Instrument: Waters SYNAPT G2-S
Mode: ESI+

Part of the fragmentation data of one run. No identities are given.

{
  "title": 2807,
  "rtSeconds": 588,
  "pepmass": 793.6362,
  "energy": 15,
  "productMz": [781.8022, 86.0967, 682.7601, 671.9380, 84.0813, 708.5827, 120.0823, 129.1017, 730.3955, 736.3913, 791.7784, 781.9103, 771.3954, 758.2585],
  "height": [1.00, 0.95, 0.80, 0.70, 0.68, 0.65, 0.64, 0.60, 0.58, 0.58, 0.57, 0.56, 0.52, 0.50]
}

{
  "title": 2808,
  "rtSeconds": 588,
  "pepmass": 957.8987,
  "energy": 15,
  "productMz": [827.8098, 923.5543, 846.7692, 772.5674, 862.3527, 931.8369, 915.5161, 868.8643, 810.7245, 699.7896, 893.8273, 909.1300, 891.5732, 943.4543],
  "height": [1.00, 0.85, 0.59, 0.48, 0.47, 0.47, 0.45, 0.43, 0.42, 0.41, 0.37, 0.34, 0.32, 0.32]
}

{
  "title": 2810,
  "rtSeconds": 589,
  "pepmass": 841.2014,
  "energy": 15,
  "productMz": [817.2892, 806.5784, 713.8427, 784.5009, 120.0816, 809.7651, 86.0972, 809.9867, 129.1029, 84.0800, 816.9391, 808.8312, 735.2158, 826.0626],
  "height": [1.00, 0.87, 0.73, 0.64, 0.64, 0.63, 0.59, 0.56, 0.55, 0.54, 0.52, 0.51, 0.46, 0.45]
}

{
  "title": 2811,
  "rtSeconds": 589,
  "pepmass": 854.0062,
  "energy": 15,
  "productMz": [771.6641, 831.5410, 740.6630, 736.4973, 849.6595, 840.6753, 136.0750, 792.6522, 120.0810, 847.0801, 611.0149, 718.6271, 851.8487, 795.1171],
  "height": [1.00, 0.90, 0.59, 0.51, 0.48, 0.39, 0.39, 0.36, 0.32, 0.31, 0.30, 0.30, 0.29, 0.29]
}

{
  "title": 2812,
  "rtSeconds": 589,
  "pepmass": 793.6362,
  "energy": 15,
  "productMz": [764.2594, 84.0452, 703.4431, 86.0976, 696.3708, 697.6287, 129.1015, 774.7663, 764.4683, 771.0954, 120.0827, 586.9846, 749.1203, 719.0748],
  "height": [1.00, 0.68, 0.67, 0.60, 0.60, 0.60, 0.55, 0.51, 0.49, 0.48, 0.46, 0.46, 0.44, 0.43]
}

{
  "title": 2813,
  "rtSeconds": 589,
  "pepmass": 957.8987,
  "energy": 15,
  "productMz": [910.0961, 893.9178, 794.8455, 890.0544, 779.9512, 950.2435, 825.5853, 878.6039, 660.7001, 129.1023, 809.3706, 949.9281, 947.8612, 719.3917],
  "height": [1.00, 0.68, 0.67, 0.66, 0.60, 0.59, 0.57, 0.54, 0.54, 0.53, 0.52, 0.51, 0.50, 0.45]
}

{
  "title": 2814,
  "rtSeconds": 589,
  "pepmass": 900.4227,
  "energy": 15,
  "productMz": [866.2288, 86.0963, 682.6390, 897.2775, 689.1492, 887.8296, 873.9014, 604.8834, 838.3130, 835.5943, 136.0755, 713.5939, 794.0076, 682.5399],
  "height": [1.00, 0.59, 0.57, 0.50, 0.48, 0.46, 0.44, 0.42, 0.39, 0.38, 0.37, 0.35, 0.35, 0.34]
}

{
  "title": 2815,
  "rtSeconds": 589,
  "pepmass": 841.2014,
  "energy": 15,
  "productMz": [818.1139, 820.0034, 84.0819, 657.4881, 839.3701, 837.1364, 816.0176, 772.8207, 120.0820, 665.3335, 818.8669, 727.0737, 819.6801, 784.7560],
  "height": [1.00, 0.88, 0.69, 0.55, 0.54, 0.51, 0.50, 0.49, 0.48, 0.47, 0.47, 0.47, 0.42, 0.41]
}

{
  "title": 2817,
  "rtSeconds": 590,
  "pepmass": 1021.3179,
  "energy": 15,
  "productMz": [926.3276, 1005.6635, 880.9622, 1006.5982, 935.7344, 903.9307, 949.0201, 955.8693, 840.0203, 906.0718, 995.7969, 858.9950, 963.6682, 1009.9709],
  "height": [1.00, 0.98, 0.90, 0.87, 0.85, 0.84, 0.82, 0.77, 0.77, 0.75, 0.70, 0.69, 0.69, 0.68]
}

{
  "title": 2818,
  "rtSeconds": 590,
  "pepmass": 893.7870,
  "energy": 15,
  "productMz": [775.9644, 882.0196, 891.3392, 882.1363, 890.7827, 799.3154, 878.1873, 863.2703, 746.3035, 86.0964, 858.7877, 836.7319, 878.8680, 870.2045],
  "height": [1.00, 0.98, 0.82, 0.82, 0.76, 0.76, 0.73, 0.62, 0.62, 0.58, 0.56, 0.55, 0.54, 0.54]
}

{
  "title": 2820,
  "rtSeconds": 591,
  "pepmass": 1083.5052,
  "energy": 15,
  "productMz": [946.2537, 1053.8472, 1078.2909, 1073.2213, 1002.9283, 1079.4307, 849.0895, 921.3427, 994.5056, 1036.6694, 1045.4049, 700.8677, 1013.9644, 778.7182],
  "height": [1.00, 0.60, 0.58, 0.51, 0.46, 0.46, 0.44, 0.43, 0.43, 0.43, 0.40, 0.38, 0.38, 0.38]
}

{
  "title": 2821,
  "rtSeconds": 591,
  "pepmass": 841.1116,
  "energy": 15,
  "productMz": [593.7396, 136.0745, 816.3222, 788.5894, 727.4210, 839.0447, 699.8035, 184.1027, 676.0610, 753.2062, 822.6863, 84.0809, 807.5219, 659.9383],
  "height": [1.00, 0.88, 0.79, 0.66, 0.62, 0.60, 0.58, 0.57, 0.57, 0.51, 0.51, 0.51, 0.51, 0.50]
}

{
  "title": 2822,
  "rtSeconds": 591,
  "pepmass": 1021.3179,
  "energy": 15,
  "productMz": [1021.3167, 899.7764, 988.2940, 1000.5935, 1001.5855, 1018.5335, 1011.8846, 1019.1475, 1005.8445, 1015.6135, 1009.8261, 911.4909, 1008.8973, 956.6080],
  "height": [1.00, 0.84, 0.46, 0.46, 0.42, 0.42, 0.40, 0.39, 0.39, 0.37, 0.35, 0.34, 0.34, 0.33]
}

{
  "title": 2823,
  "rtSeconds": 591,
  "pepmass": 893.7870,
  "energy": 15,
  "productMz": [138.8362, 872.5215, 745.4576, 889.0308, 120.0815, 863.8167, 881.2606, 866.6461, 811.6277, 129.1006, 824.0413, 878.2590, 799.0179, 767.8088],
  "height": [1.00, 0.98, 0.90, 0.82, 0.66, 0.62, 0.61, 0.61, 0.59, 0.55, 0.53, 0.52, 0.50, 0.49]
}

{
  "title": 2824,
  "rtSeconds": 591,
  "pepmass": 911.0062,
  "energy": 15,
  "productMz": [801.9235, 761.7070, 886.8036, 698.6797, 898.9812, 868.2035, 907.1912, 908.4974, 905.9368, 844.5579, 757.6524, 872.4058, 884.3304, 760.3145],
  "height": [1.00, 0.79, 0.76, 0.70, 0.68, 0.66, 0.63, 0.62, 0.55, 0.55, 0.53, 0.50, 0.50, 0.47]
}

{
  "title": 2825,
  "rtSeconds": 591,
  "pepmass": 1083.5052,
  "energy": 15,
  "productMz": [1057.5200, 996.6597, 1065.7469, 1033.6102, 974.8602, 1052.5309, 1013.3427, 1047.3888, 950.2314, 901.7364, 836.2061, 990.2321, 811.8940, 953.6770],
  "height": [1.00, 0.94, 0.86, 0.71, 0.65, 0.58, 0.56, 0.54, 0.52, 0.51, 0.48, 0.47, 0.41, 0.40]
}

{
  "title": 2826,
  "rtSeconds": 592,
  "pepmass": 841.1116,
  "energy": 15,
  "productMz": [826.3106, 832.8478, 651.8495, 838.2560, 120.0799, 716.0023, 699.5984, 828.1496, 692.7477, 809.8698, 801.4116, 84.0797, 790.0428, 812.4315],
  "height": [1.00, 0.96, 0.84, 0.82, 0.71, 0.55, 0.53, 0.52, 0.50, 0.50, 0.48, 0.47, 0.46, 0.46]
}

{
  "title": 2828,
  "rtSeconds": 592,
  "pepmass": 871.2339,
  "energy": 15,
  "productMz": [72.1030, 851.8207, 863.5154, 855.1526, 515.2255, 798.0934, 288.8658, 827.5790, 119.0653, 865.8417, 109.0308, 239.1002, 869.4852, 791.8590],
  "height": [1.00, 0.70, 0.65, 0.62, 0.58, 0.56, 0.54, 0.52, 0.49, 0.42, 0.40, 0.33, 0.32, 0.32]
}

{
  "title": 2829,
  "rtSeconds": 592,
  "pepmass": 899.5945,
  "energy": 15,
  "productMz": [864.9678, 849.8049, 854.8388, 878.2780, 120.0818, 852.4460, 862.7526, 853.0841, 826.3173, 891.3265, 786.5386, 844.5306, 676.4133, 859.9144],
  "height": [1.00, 0.58, 0.50, 0.49, 0.45, 0.45, 0.43, 0.42, 0.42, 0.41, 0.38, 0.38, 0.34, 0.33]
}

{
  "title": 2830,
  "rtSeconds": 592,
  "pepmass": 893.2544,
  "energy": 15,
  "productMz": [759.2518, 886.8370, 86.0970, 867.2109, 887.7605, 173.1330, 820.8514, 891.3483, 802.1912, 815.0021, 890.8433, 865.7889, 891.5938, 890.0065],
  "height": [1.00, 0.65, 0.59, 0.55, 0.51, 0.51, 0.49, 0.49, 0.46, 0.46, 0.43, 0.40, 0.40, 0.40]
}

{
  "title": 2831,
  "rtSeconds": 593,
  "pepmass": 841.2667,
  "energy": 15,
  "productMz": [822.3043, 84.0807, 836.5211, 831.9717, 120.0808, 821.6583, 788.7594, 828.9044, 751.8722, 814.9442, 644.3590, 780.7416, 725.0419, 839.7376],
  "height": [1.00, 0.77, 0.71, 0.64, 0.64, 0.58, 0.56, 0.55, 0.54, 0.54, 0.53, 0.52, 0.49, 0.48]
}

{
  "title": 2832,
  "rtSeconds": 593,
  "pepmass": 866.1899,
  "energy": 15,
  "productMz": [730.7766, 165.1998, 718.2627, 84.0826, 738.2222, 836.5870, 752.3907, 827.9984, 706.9595, 774.8780, 839.4602, 860.2512, 854.7825, 129.1021],
  "height": [1.00, 0.93, 0.88, 0.67, 0.65, 0.61, 0.60, 0.60, 0.58, 0.58, 0.56, 0.54, 0.53, 0.51]
}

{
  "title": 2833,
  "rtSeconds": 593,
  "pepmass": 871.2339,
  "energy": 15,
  "productMz": [763.0870, 814.2884, 768.4024, 645.1479, 864.8777, 120.0824, 856.7607, 806.4125, 845.1424, 586.2952, 838.7601, 744.9056, 663.9434, 827.1836],
  "height": [1.00, 0.97, 0.89, 0.72, 0.66, 0.66, 0.61, 0.57, 0.57, 0.56, 0.56, 0.56, 0.52, 0.52]
}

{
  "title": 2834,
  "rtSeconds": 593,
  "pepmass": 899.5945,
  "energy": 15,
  "productMz": [888.9398, 889.7485, 769.9063, 895.8250, 814.4208, 882.9526, 798.9229, 810.9109, 805.5746, 896.7117, 892.6295, 888.4623, 896.1219, 665.4846],
  "height": [1.00, 0.76, 0.57, 0.56, 0.48, 0.47, 0.45, 0.41, 0.41, 0.40, 0.40, 0.39, 0.37, 0.35]
}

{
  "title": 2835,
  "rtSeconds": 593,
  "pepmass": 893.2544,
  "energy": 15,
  "productMz": [890.6393, 167.7960, 741.3658, 863.4476, 872.5683, 823.2736, 890.9738, 86.0970, 129.1031, 706.6216, 840.9213, 757.4944, 872.3406, 891.7078],
  "height": [1.00, 0.92, 0.91, 0.87, 0.86, 0.81, 0.70, 0.70, 0.70, 0.68, 0.68, 0.67, 0.66, 0.56]
}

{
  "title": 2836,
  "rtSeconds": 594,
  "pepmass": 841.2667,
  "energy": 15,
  "productMz": [86.0975, 814.6375, 761.0043, 818.2700, 628.9343, 831.4268, 664.7626, 120.0800, 778.1746, 550.3269, 516.9880, 737.5186, 822.3498, 838.5408],
  "height": [1.00, 0.96, 0.63, 0.59, 0.58, 0.57, 0.52, 0.51, 0.50, 0.48, 0.48, 0.47, 0.45, 0.43]
}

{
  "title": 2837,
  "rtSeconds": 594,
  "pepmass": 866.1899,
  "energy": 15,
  "productMz": [740.8936, 747.3445, 129.1008, 752.8940, 794.7018, 845.0942, 825.5938, 560.4594, 832.4362, 804.1476, 758.2682, 839.9016, 631.9039, 786.2141],
  "height": [1.00, 0.82, 0.73, 0.69, 0.67, 0.65, 0.62, 0.58, 0.53, 0.52, 0.50, 0.48, 0.42, 0.41]
}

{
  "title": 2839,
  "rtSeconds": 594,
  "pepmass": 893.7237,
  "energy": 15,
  "productMz": [876.1633, 876.6113, 857.2861, 812.1178, 849.8179, 729.3036, 830.2456, 740.5115, 845.2791, 728.1866, 839.1233, 834.9877, 886.5839, 209.1817],
  "height": [1.00, 0.85, 0.83, 0.75, 0.67, 0.57, 0.54, 0.48, 0.47, 0.45, 0.45, 0.42, 0.41, 0.39]
}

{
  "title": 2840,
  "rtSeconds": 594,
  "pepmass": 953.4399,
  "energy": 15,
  "productMz": [953.4283, 762.3380, 944.6072, 895.1278, 769.8172, 786.9946, 951.8018, 858.2243, 863.7798, 927.0630, 940.1155, 893.8923, 940.1926, 948.9269],
  "height": [1.00, 0.84, 0.66, 0.61, 0.57, 0.57, 0.55, 0.52, 0.49, 0.47, 0.45, 0.43, 0.42, 0.40]
}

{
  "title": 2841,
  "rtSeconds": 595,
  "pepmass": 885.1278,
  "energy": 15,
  "productMz": [853.8853, 769.9437, 870.0449, 877.8581, 812.6221, 847.1642, 641.4829, 824.1605, 848.6008, 659.2180, 770.9741, 866.5571, 869.4387, 818.8159],
  "height": [1.00, 0.88, 0.71, 0.56, 0.45, 0.44, 0.40, 0.36, 0.35, 0.33, 0.33, 0.33, 0.31, 0.30]
}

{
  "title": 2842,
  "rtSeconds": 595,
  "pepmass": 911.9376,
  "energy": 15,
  "productMz": [875.0298, 908.8055, 791.0436, 822.8745, 772.0961, 798.9072, 887.2404, 880.6830, 699.5689, 893.6530, 842.4494, 689.3900, 787.6312, 908.2367],
  "height": [1.00, 0.50, 0.34, 0.34, 0.31, 0.31, 0.30, 0.30, 0.29, 0.27, 0.27, 0.25, 0.24, 0.24]
}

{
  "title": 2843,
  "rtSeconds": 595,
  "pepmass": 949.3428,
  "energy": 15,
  "productMz": [907.9773, 879.5685, 273.9811, 944.0430, 926.0358, 858.3940, 904.4506, 941.6625, 895.9427, 930.1095, 875.5936, 935.0267, 839.1609, 910.6663],
  "height": [1.00, 0.70, 0.57, 0.55, 0.51, 0.42, 0.40, 0.39, 0.39, 0.39, 0.38, 0.37, 0.36, 0.36]
}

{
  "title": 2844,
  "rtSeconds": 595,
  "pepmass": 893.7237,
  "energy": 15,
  "productMz": [866.1141, 865.2005, 860.7527, 845.6506, 871.8132, 891.9271, 870.9947, 831.8206, 893.7180, 851.1740, 890.0782, 691.4726, 884.4565, 868.5843],
  "height": [1.00, 0.90, 0.74, 0.74, 0.72, 0.68, 0.66, 0.61, 0.58, 0.56, 0.55, 0.55, 0.55, 0.50]
}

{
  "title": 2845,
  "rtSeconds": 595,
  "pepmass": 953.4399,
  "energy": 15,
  "productMz": [805.6120, 817.9769, 941.6810, 940.0317, 786.8576, 851.7687, 822.7429, 894.5873, 863.4503, 916.3992, 942.5380, 950.0023, 826.8479, 795.4007],
  "height": [1.00, 0.73, 0.72, 0.53, 0.52, 0.52, 0.51, 0.48, 0.46, 0.46, 0.41, 0.41, 0.41, 0.40]
}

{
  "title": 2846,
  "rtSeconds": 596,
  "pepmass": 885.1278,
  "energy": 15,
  "productMz": [835.9936, 683.9343, 786.4018, 832.1143, 756.0926, 741.5126, 664.0302, 785.4982, 874.0346, 716.7560, 862.4223, 816.4150, 754.4747, 755.9612],
  "height": [1.00, 0.86, 0.74, 0.67, 0.67, 0.58, 0.56, 0.54, 0.54, 0.53, 0.53, 0.52, 0.48, 0.47]
}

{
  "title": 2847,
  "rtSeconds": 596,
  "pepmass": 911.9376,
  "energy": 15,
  "productMz": [909.9080, 844.2906, 908.0301, 884.4428, 840.5514, 890.4151, 684.7170, 903.6326, 815.8490, 871.5977, 823.8279, 808.8783, 855.3205, 884.7285],
  "height": [1.00, 0.96, 0.96, 0.93, 0.91, 0.79, 0.78, 0.76, 0.73, 0.69, 0.65, 0.65, 0.64, 0.64]
}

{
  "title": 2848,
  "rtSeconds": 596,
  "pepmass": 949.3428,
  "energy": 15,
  "productMz": [896.5083, 927.4739, 855.7201, 922.9706, 929.9732, 937.7678, 931.7422, 939.9578, 891.1697, 712.6033, 942.5515, 684.8605, 858.9790, 810.5577],
  "height": [1.00, 0.88, 0.70, 0.70, 0.68, 0.62, 0.54, 0.50, 0.50, 0.48, 0.44, 0.43, 0.43, 0.42]
}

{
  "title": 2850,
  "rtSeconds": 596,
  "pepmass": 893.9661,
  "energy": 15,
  "productMz": [861.2055, 832.4650, 66.9292, 815.3371, 887.5477, 844.7546, 855.9669, 825.0281, 821.4723, 870.2009, 677.1265, 158.0981, 869.8781, 169.0378],
  "height": [1.00, 0.90, 0.88, 0.86, 0.79, 0.72, 0.69, 0.68, 0.63, 0.62, 0.61, 0.60, 0.58, 0.56]
}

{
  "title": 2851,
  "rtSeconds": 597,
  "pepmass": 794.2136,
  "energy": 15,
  "productMz": [263.0052, 299.0416, 754.0410, 136.0754, 713.9548, 749.9018, 778.0968, 727.7714, 787.3973, 396.1755, 753.9526, 129.1040, 120.0799, 762.8920],
  "height": [1.00, 0.89, 0.56, 0.51, 0.44, 0.40, 0.34, 0.34, 0.33, 0.31, 0.30, 0.30, 0.28, 0.27]
}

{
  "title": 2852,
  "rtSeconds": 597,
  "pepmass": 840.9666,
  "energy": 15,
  "productMz": [809.6203, 782.7431, 836.1984, 809.0789, 814.6823, 129.1024, 823.6900, 825.5493, 779.6651, 717.4289, 794.2623, 839.1950, 120.0808, 797.6292],
  "height": [1.00, 0.70, 0.66, 0.62, 0.61, 0.61, 0.58, 0.53, 0.53, 0.52, 0.52, 0.48, 0.46, 0.45]
}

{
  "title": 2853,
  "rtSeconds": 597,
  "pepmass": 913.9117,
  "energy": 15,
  "productMz": [837.3105, 877.5620, 849.8250, 154.9350, 906.2723, 908.6439, 540.8995, 798.5526, 136.0752, 904.1114, 894.1881, 899.3839, 755.6461, 896.5930],
  "height": [1.00, 0.50, 0.39, 0.39, 0.34, 0.32, 0.32, 0.31, 0.28, 0.28, 0.28, 0.28, 0.26, 0.24]
}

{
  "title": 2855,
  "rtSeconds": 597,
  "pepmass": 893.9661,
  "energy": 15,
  "productMz": [737.5413, 832.0536, 753.7249, 860.7427, 819.0204, 886.1203, 890.3870, 883.7882, 875.7863, 871.6906, 884.3972, 841.5805, 681.1304, 830.4075],
  "height": [1.00, 0.94, 0.81, 0.81, 0.78, 0.77, 0.76, 0.74, 0.65, 0.62, 0.58, 0.58, 0.58, 0.56]
}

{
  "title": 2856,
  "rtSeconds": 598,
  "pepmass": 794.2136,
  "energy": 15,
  "productMz": [234.0977, 649.7406, 757.6183, 770.6672, 744.3367, 662.1000, 786.4609, 753.3943, 738.4961, 749.2115, 676.1741, 86.0961, 786.1962, 520.0475],
  "height": [1.00, 0.55, 0.49, 0.42, 0.41, 0.37, 0.34, 0.33, 0.33, 0.32, 0.30, 0.30, 0.29, 0.26]
}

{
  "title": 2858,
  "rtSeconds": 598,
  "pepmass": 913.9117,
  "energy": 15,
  "productMz": [802.6459, 912.0847, 877.4171, 907.4440, 677.9004, 775.8963, 859.0376, 857.6482, 889.6243, 850.4434, 691.7992, 744.2230, 751.2814, 897.2261],
  "height": [1.00, 0.70, 0.68, 0.62, 0.60, 0.56, 0.56, 0.55, 0.52, 0.51, 0.48, 0.46, 0.45, 0.44]
}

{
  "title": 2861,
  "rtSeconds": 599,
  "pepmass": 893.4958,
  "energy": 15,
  "productMz": [874.1056, 885.6000, 890.5948, 872.1407, 865.5067, 849.4752, 854.5408, 879.3613, 885.7980, 734.7178, 890.5368, 830.7553, 256.9275, 875.7260],
  "height": [1.00, 0.82, 0.70, 0.69, 0.68, 0.63, 0.62, 0.58, 0.54, 0.48, 0.47, 0.46, 0.45, 0.43]
}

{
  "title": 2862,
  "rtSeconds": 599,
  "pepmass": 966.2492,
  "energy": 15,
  "productMz": [945.4873, 953.4009, 822.4202, 962.4565, 963.8449, 881.2236, 832.7258, 845.6403, 925.8364, 868.2945, 785.0608, 783.6118, 872.7236, 945.8621],
  "height": [1.00, 0.51, 0.46, 0.45, 0.44, 0.39, 0.37, 0.36, 0.34, 0.34, 0.34, 0.34, 0.34, 0.34]
}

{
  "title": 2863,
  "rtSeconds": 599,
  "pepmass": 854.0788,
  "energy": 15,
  "productMz": [808.4264, 714.0181, 842.3189, 828.0292, 807.1974, 696.3813, 818.7363, 769.6760, 753.3901, 828.7426, 787.2927, 818.5126, 822.1905, 850.1302],
  "height": [1.00, 0.94, 0.78, 0.73, 0.68, 0.67, 0.67, 0.63, 0.58, 0.58, 0.57, 0.57, 0.56, 0.54]
}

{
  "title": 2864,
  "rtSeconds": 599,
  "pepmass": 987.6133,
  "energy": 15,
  "productMz": [830.4908, 977.6042, 892.4492, 961.1966, 726.6002, 955.2257, 661.7454, 825.1292, 928.6128, 978.1437, 931.7340, 821.4059, 882.6320, 933.0884],
  "height": [1.00, 0.94, 0.83, 0.69, 0.60, 0.54, 0.52, 0.52, 0.48, 0.46, 0.42, 0.41, 0.41, 0.40]
}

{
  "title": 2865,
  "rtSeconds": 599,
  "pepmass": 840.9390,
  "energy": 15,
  "productMz": [812.3133, 674.1188, 824.2913, 833.2202, 790.9462, 789.2066, 280.9418, 752.7772, 549.9962, 839.3638, 347.3422, 86.0970, 825.8655, 821.7034],
  "height": [1.00, 0.97, 0.91, 0.85, 0.83, 0.82, 0.75, 0.69, 0.61, 0.60, 0.57, 0.57, 0.56, 0.54]
}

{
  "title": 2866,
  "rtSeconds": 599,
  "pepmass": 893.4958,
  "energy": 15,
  "productMz": [819.4106, 732.5916, 844.5035, 838.4180, 891.4764, 829.2255, 852.5862, 889.9194, 890.5094, 136.0756, 888.4703, 681.9902, 814.7560, 725.0537],
  "height": [1.00, 0.69, 0.58, 0.50, 0.49, 0.47, 0.46, 0.41, 0.40, 0.39, 0.37, 0.37, 0.36, 0.36]
}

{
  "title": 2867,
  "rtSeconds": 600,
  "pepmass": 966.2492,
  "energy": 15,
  "productMz": [519.0797, 956.3975, 632.9350, 828.0895, 959.6659, 925.4800, 828.2753, 897.2807, 956.4130, 798.5926, 876.2900, 957.6973, 931.1734, 683.3677],
  "height": [1.00, 0.79, 0.72, 0.70, 0.67, 0.67, 0.64, 0.59, 0.55, 0.51, 0.51, 0.51, 0.44, 0.43]
}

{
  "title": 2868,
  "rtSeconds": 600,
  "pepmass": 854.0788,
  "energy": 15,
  "productMz": [678.8510, 588.4965, 842.9703, 849.7373, 172.1112, 778.5479, 806.1208, 686.5839, 682.1168, 702.5875, 755.5586, 750.0476, 120.0808, 832.2682],
  "height": [1.00, 0.53, 0.47, 0.41, 0.39, 0.39, 0.38, 0.38, 0.37, 0.37, 0.37, 0.36, 0.36, 0.35]
}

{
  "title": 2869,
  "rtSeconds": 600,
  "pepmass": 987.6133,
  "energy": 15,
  "productMz": [955.8367, 929.7070, 934.4776, 886.8951, 974.7973, 951.1187, 981.1929, 965.8741, 968.1663, 809.3644, 865.6153, 853.9908, 942.7337, 879.1561],
  "height": [1.00, 0.85, 0.83, 0.82, 0.82, 0.70, 0.68, 0.62, 0.61, 0.60, 0.56, 0.54, 0.51, 0.51]
}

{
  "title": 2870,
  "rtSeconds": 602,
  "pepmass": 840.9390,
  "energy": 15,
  "productMz": [802.2247, 658.9713, 129.1036, 802.9125, 120.0805, 822.4484, 622.3329, 86.0966, 554.5479, 723.6313, 740.8036, 802.4388, 438.2112, 650.7314],
  "height": [1.00, 0.97, 0.75, 0.57, 0.55, 0.53, 0.50, 0.49, 0.48, 0.45, 0.43, 0.42, 0.41, 0.41]
}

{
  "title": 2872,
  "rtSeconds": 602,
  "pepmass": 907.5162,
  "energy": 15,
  "productMz": [892.1096, 900.5880, 187.8356, 815.1173, 802.7570, 761.8318, 866.6901, 899.9821, 889.9193, 872.1039, 860.4923, 144.9930, 899.5184, 841.4260],
  "height": [1.00, 0.97, 0.90, 0.78, 0.78, 0.77, 0.65, 0.62, 0.58, 0.55, 0.53, 0.51, 0.51, 0.49]
}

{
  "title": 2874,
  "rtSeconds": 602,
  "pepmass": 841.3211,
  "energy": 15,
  "productMz": [638.8799, 767.8150, 692.9493, 808.4263, 760.4088, 827.7679, 793.9700, 511.3332, 129.1023, 802.5118, 518.1466, 836.7505, 733.0000, 742.5483],
  "height": [1.00, 0.78, 0.69, 0.67, 0.66, 0.63, 0.61, 0.61, 0.60, 0.56, 0.54, 0.51, 0.51, 0.49]
}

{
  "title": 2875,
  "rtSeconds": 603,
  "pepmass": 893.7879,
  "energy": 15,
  "productMz": [784.6467, 878.1256, 717.1364, 892.0102, 781.9592, 806.4821, 891.7733, 857.9369, 886.7318, 886.6993, 870.7511, 887.6383, 811.2784, 885.2452],
  "height": [1.00, 0.98, 0.86, 0.81, 0.79, 0.77, 0.74, 0.72, 0.72, 0.68, 0.66, 0.65, 0.58, 0.57]
}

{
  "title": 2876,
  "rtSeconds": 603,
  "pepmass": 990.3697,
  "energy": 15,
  "productMz": [818.5674, 762.3979, 899.2064, 769.0164, 984.8774, 987.0016, 750.5457, 755.1287, 859.9873, 876.5096, 988.2043, 916.2741, 845.1501, 889.2314],
  "height": [1.00, 0.35, 0.29, 0.28, 0.28, 0.28, 0.27, 0.25, 0.21, 0.20, 0.20, 0.20, 0.20, 0.20]
}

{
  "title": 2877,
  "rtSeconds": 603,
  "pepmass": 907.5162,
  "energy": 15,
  "productMz": [221.0311, 221.2703, 701.5152, 882.6881, 814.8003, 800.7791, 905.9891, 858.9031, 745.3430, 736.7153, 280.8855, 683.1096, 898.7085, 732.0673],
  "height": [1.00, 0.95, 0.63, 0.60, 0.59, 0.52, 0.52, 0.52, 0.48, 0.47, 0.46, 0.44, 0.42, 0.41]
}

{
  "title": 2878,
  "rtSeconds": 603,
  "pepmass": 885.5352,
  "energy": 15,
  "productMz": [825.0164, 426.8072, 874.5968, 737.5184, 636.0204, 869.7581, 529.7224, 798.0400, 441.6626, 816.0298, 825.5925, 844.8718, 846.1849, 810.8808],
  "height": [1.00, 0.97, 0.80, 0.75, 0.62, 0.57, 0.54, 0.52, 0.51, 0.50, 0.48, 0.47, 0.45, 0.45]
}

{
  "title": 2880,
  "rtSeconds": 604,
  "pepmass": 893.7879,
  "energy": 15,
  "productMz": [880.0476, 890.4991, 799.6346, 891.6578, 816.4609, 863.9612, 778.5356, 856.2529, 129.1000, 892.1158, 789.9576, 730.7262, 120.0820, 815.3178],
  "height": [1.00, 0.85, 0.77, 0.71, 0.69, 0.68, 0.58, 0.58, 0.56, 0.55, 0.53, 0.51, 0.48, 0.48]
}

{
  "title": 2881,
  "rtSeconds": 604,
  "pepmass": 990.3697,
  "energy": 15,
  "productMz": [375.4256, 809.6615, 967.9719, 693.7775, 959.0778, 872.5305, 653.5120, 948.4198, 428.7641, 960.4227, 975.8693, 741.1854, 861.7037, 963.2562],
  "height": [1.00, 0.50, 0.45, 0.44, 0.44, 0.40, 0.39, 0.38, 0.36, 0.35, 0.35, 0.32, 0.31, 0.28]
}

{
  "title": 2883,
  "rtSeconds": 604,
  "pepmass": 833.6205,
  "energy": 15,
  "productMz": [768.6418, 786.9595, 738.7816, 105.8755, 149.9433, 793.3513, 732.0833, 91.0554, 223.0323, 442.0298, 216.9830, 759.1733, 74.8881, 811.5609],
  "height": [1.00, 0.67, 0.59, 0.52, 0.51, 0.43, 0.42, 0.41, 0.38, 0.34, 0.34, 0.33, 0.32, 0.32]
}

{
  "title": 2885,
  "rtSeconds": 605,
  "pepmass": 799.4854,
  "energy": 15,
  "productMz": [694.7615, 672.0307, 609.2906, 647.2973, 656.1825, 771.5830, 618.3207, 604.4761, 606.6657, 757.0974, 355.1243, 137.0758, 460.2862, 530.8525],
  "height": [1.00, 0.91, 0.83, 0.74, 0.74, 0.68, 0.67, 0.66, 0.60, 0.60, 0.59, 0.57, 0.57, 0.56]
}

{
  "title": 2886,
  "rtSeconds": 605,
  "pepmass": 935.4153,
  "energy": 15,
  "productMz": [156.0910, 908.9662, 918.5515, 852.4261, 889.5597, 931.0655, 896.6518, 929.5824, 906.3038, 690.3738, 698.8009, 654.8087, 899.4357, 804.0027],
  "height": [1.00, 0.70, 0.57, 0.51, 0.50, 0.50, 0.45, 0.45, 0.43, 0.43, 0.39, 0.35, 0.35, 0.33]
}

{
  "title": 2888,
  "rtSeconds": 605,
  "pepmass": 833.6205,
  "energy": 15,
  "productMz": [827.9294, 799.4328, 819.4437, 793.4415, 778.9259, 802.2531, 70.0664, 822.3132, 609.8052, 635.6110, 747.6375, 802.8333, 615.1709, 736.2589],
  "height": [1.00, 0.74, 0.69, 0.57, 0.53, 0.53, 0.51, 0.47, 0.44, 0.44, 0.44, 0.43, 0.42, 0.42]
}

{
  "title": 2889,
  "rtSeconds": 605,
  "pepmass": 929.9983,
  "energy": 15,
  "productMz": [456.8696, 282.8503, 736.0033, 762.5070, 926.7903, 794.2134, 857.6672, 928.3448, 708.8465, 721.2402, 865.2437, 895.4484, 765.2568, 776.2286],
  "height": [1.00, 0.63, 0.61, 0.38, 0.36, 0.29, 0.29, 0.27, 0.25, 0.24, 0.24, 0.22, 0.21, 0.21]
}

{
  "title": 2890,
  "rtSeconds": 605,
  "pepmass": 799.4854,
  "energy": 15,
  "productMz": [706.3546, 491.9028, 606.5118, 129.1028, 734.7396, 737.3641, 788.7454, 594.1212, 776.2444, 707.1118, 794.6906, 794.1208, 764.0061, 186.1591],
  "height": [1.00, 1.00, 0.76, 0.74, 0.67, 0.63, 0.58, 0.54, 0.52, 0.49, 0.49, 0.47, 0.39, 0.39]
}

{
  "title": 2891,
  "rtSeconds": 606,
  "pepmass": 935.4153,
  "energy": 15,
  "productMz": [912.8455, 910.3165, 933.3691, 919.3276, 794.7814, 922.3111, 915.9547, 872.6966, 863.1518, 857.8363, 903.2208, 759.9050, 120.0819, 848.4799],
  "height": [1.00, 0.94, 0.87, 0.78, 0.74, 0.71, 0.67, 0.56, 0.50, 0.49, 0.49, 0.48, 0.48, 0.44]
}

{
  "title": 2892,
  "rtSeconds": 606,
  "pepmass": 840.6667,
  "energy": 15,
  "productMz": [830.6356, 839.0296, 838.1479, 830.5184, 775.2740, 755.4448, 732.2634, 808.7098, 760.8679, 129.1032, 825.7421, 749.7090, 746.7890, 712.8701],
  "height": [1.00, 0.99, 0.80, 0.77, 0.70, 0.69, 0.68, 0.66, 0.57, 0.51, 0.49, 0.47, 0.46, 0.42]
}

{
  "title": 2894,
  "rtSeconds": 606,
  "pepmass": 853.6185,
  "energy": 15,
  "productMz": [849.5511, 757.1406, 846.0709, 847.2338, 762.5067, 826.4896, 776.2263, 815.8652, 829.5899, 796.3135, 72.9868, 156.0987, 831.2217, 826.8769],
  "height": [1.00, 0.96, 0.79, 0.75, 0.68, 0.62, 0.55, 0.54, 0.53, 0.49, 0.45, 0.43, 0.39, 0.39]
}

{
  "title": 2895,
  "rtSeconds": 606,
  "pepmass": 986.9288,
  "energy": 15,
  "productMz": [455.0511, 940.7084, 846.9715, 974.5553, 614.9427, 891.6169, 698.9291, 907.1522, 797.3330, 950.9998, 918.6202, 981.5102, 730.2363, 806.5924],
  "height": [1.00, 0.42, 0.24, 0.21, 0.19, 0.18, 0.17, 0.17, 0.17, 0.17, 0.16, 0.16, 0.16, 0.16]
}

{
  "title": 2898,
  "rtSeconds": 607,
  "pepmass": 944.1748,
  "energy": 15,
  "productMz": [938.0146, 756.9797, 807.3511, 852.2543, 885.4100, 633.3493, 915.3880, 889.6814, 923.9103, 928.8897, 836.2955, 784.5584, 821.0324, 822.1731],
  "height": [1.00, 0.73, 0.61, 0.53, 0.51, 0.50, 0.46, 0.45, 0.45, 0.44, 0.44, 0.42, 0.41, 0.41]
}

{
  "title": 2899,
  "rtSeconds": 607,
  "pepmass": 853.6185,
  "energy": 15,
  "productMz": [844.8240, 704.6721, 793.2872, 759.1072, 691.2634, 826.6209, 639.0826, 733.7047, 736.9073, 843.9735, 652.3504, 635.4731, 813.8618, 651.5941],
  "height": [1.00, 0.40, 0.32, 0.29, 0.24, 0.21, 0.21, 0.20, 0.20, 0.19, 0.18, 0.18, 0.17, 0.16]
}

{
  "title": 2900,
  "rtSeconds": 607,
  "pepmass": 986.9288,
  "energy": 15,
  "productMz": [974.4084, 776.9720, 914.8095, 984.7036, 971.1704, 785.3196, 883.0063, 973.9557, 805.0992, 726.8954, 911.0490, 972.7299, 946.3841, 983.8462],
  "height": [1.00, 0.46, 0.42, 0.41, 0.40, 0.39, 0.35, 0.35, 0.34, 0.32, 0.30, 0.29, 0.28, 0.28]
}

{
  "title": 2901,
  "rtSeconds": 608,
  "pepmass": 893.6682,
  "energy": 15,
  "productMz": [730.1259, 874.2194, 807.8839, 875.1323, 862.1836, 868.4445, 804.3903, 827.7856, 882.1415, 884.6503, 889.7607, 881.1557, 890.2452, 878.6863],
  "height": [1.00, 0.64, 0.63, 0.61, 0.52, 0.47, 0.45, 0.44, 0.43, 0.39, 0.38, 0.35, 0.34, 0.33]
}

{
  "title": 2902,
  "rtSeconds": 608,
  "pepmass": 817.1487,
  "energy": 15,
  "productMz": [640.3430, 640.3043, 696.3446, 592.9719, 651.8668, 570.6089, 310.0995, 736.1594, 793.4004, 129.1006, 456.3098, 728.4355, 777.6151, 634.2538],
  "height": [1.00, 0.83, 0.75, 0.72, 0.72, 0.69, 0.61, 0.60, 0.60, 0.57, 0.56, 0.51, 0.48, 0.46]
}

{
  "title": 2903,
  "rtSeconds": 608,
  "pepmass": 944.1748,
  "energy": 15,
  "productMz": [894.7227, 807.4244, 887.9559, 936.4413, 904.2026, 922.7739, 938.1331, 898.9244, 938.1741, 830.6042, 854.4314, 879.9877, 723.5589, 940.6953],
  "height": [1.00, 0.98, 0.80, 0.75, 0.70, 0.66, 0.60, 0.55, 0.52, 0.51, 0.51, 0.49, 0.49, 0.48]
}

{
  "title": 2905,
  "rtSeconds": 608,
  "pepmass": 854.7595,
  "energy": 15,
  "productMz": [848.4603, 829.6218, 327.9261, 852.2418, 795.5773, 820.8581, 113.8456, 488.7940, 296.9112, 113.0057, 348.7415, 607.2648, 634.7226, 210.7504],
  "height": [1.00, 0.78, 0.77, 0.69, 0.59, 0.50, 0.43, 0.41, 0.37, 0.36, 0.34, 0.30, 0.29, 0.27]
}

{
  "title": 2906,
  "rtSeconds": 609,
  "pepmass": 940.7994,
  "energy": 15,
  "productMz": [772.6741, 874.2717, 825.9997, 502.7405, 836.3337, 837.2883, 701.8101, 870.7452, 921.1768, 600.9352, 246.1551, 836.9152, 806.6667, 924.7430],
  "height": [1.00, 0.99, 0.91, 0.88, 0.74, 0.66, 0.60, 0.58, 0.56, 0.52, 0.48, 0.46, 0.44, 0.44]
}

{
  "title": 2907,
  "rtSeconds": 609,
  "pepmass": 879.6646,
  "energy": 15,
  "productMz": [873.2279, 290.3201, 788.5013, 670.2286, 498.6813, 736.8443, 760.7060, 776.0968, 863.6047, 265.3105, 843.4402, 733.1341, 183.1474, 743.6447],
  "height": [1.00, 0.89, 0.83, 0.67, 0.65, 0.59, 0.58, 0.57, 0.54, 0.49, 0.47, 0.46, 0.42, 0.42]
}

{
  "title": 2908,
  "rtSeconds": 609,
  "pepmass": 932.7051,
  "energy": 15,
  "productMz": [774.7194, 792.4364, 890.4567, 803.2563, 927.0434, 745.1116, 761.5983, 873.9117, 717.6168, 787.4809, 751.1972, 858.4930, 608.1443, 812.6998],
  "height": [1.00, 0.83, 0.75, 0.72, 0.70, 0.59, 0.57, 0.52, 0.49, 0.48, 0.46, 0.45, 0.44, 0.44]
}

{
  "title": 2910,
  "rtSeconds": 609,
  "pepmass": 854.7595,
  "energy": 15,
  "productMz": [825.7260, 849.5566, 759.8963, 850.5688, 129.1043, 832.8167, 824.8026, 761.2257, 638.3586, 789.1582, 829.2850, 823.3399, 745.2104, 846.1273],
  "height": [1.00, 0.91, 0.89, 0.72, 0.69, 0.66, 0.64, 0.62, 0.59, 0.54, 0.50, 0.49, 0.49, 0.48]
}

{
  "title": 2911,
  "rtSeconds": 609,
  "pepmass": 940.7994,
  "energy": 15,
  "productMz": [782.2784, 871.5369, 849.1240, 713.2786, 759.2975, 881.2828, 741.2327, 830.1686, 723.8721, 749.4066, 838.5911, 869.0080, 811.8033, 836.2767],
  "height": [1.00, 0.91, 0.68, 0.57, 0.51, 0.49, 0.48, 0.46, 0.46, 0.46, 0.46, 0.46, 0.45, 0.43]
}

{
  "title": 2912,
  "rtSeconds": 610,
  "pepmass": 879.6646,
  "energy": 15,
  "productMz": [792.0834, 820.4537, 732.5648, 859.5122, 843.4494, 848.0564, 798.4102, 702.0863, 803.1318, 875.6851, 470.9452, 820.2380, 675.4955, 862.9291],
  "height": [1.00, 0.96, 0.94, 0.84, 0.79, 0.79, 0.73, 0.72, 0.57, 0.56, 0.55, 0.55, 0.53, 0.53]
}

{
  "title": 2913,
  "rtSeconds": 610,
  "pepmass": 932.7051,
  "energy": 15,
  "productMz": [915.6061, 910.2636, 795.5225, 839.7477, 908.1136, 896.2048, 882.8813, 882.3335, 901.2205, 765.2921, 637.4868, 735.7629, 927.7856, 776.3906],
  "height": [1.00, 0.92, 0.85, 0.75, 0.73, 0.65, 0.65, 0.63, 0.62, 0.59, 0.56, 0.56, 0.52, 0.50]
}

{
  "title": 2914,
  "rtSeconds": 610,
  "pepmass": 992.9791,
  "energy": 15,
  "productMz": [893.6867, 646.5741, 837.9018, 884.3179, 781.7529, 912.2975, 129.1017, 979.9150, 990.1887, 974.9514, 812.2745, 949.0114, 989.2469, 990.2118],
  "height": [1.00, 0.62, 0.52, 0.50, 0.46, 0.46, 0.46, 0.46, 0.45, 0.45, 0.44, 0.44, 0.43, 0.43]
}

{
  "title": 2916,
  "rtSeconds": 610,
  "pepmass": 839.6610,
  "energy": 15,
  "productMz": [799.7416, 796.7067, 784.5890, 825.9745, 171.9619, 833.7717, 825.8051, 764.9012, 661.2589, 67.0146, 189.9069, 323.6677, 786.7796, 64.0207],
  "height": [1.00, 0.73, 0.71, 0.61, 0.54, 0.50, 0.48, 0.47, 0.42, 0.39, 0.39, 0.38, 0.38, 0.37]
}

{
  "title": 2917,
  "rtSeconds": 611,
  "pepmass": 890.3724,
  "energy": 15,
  "productMz": [810.3803, 840.7721, 810.5585, 780.7653, 883.3458, 883.6491, 727.7148, 865.1404, 859.4776, 886.0812, 149.8143, 832.2469, 871.7830, 763.9686],
  "height": [1.00, 0.89, 0.88, 0.58, 0.57, 0.56, 0.55, 0.52, 0.51, 0.49, 0.43, 0.43, 0.41, 0.40]
}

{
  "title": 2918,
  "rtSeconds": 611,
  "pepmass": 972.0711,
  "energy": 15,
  "productMz": [588.1948, 182.1609, 964.6268, 776.5247, 893.8877, 176.1784, 924.6317, 964.8126, 922.1452, 715.1234, 964.2085, 929.4252, 828.7269, 830.4625],
  "height": [1.00, 0.87, 0.81, 0.58, 0.55, 0.45, 0.45, 0.42, 0.37, 0.36, 0.35, 0.34, 0.33, 0.33]
}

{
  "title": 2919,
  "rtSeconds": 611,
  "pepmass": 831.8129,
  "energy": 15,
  "productMz": [819.7427, 740.7151, 788.7805, 594.6989, 802.0055, 456.2827, 821.2612, 674.6335, 727.5900, 742.6139, 802.5441, 798.0040, 731.8729, 727.7202],
  "height": [1.00, 0.60, 0.56, 0.55, 0.44, 0.40, 0.39, 0.34, 0.34, 0.34, 0.33, 0.32, 0.31, 0.30]
}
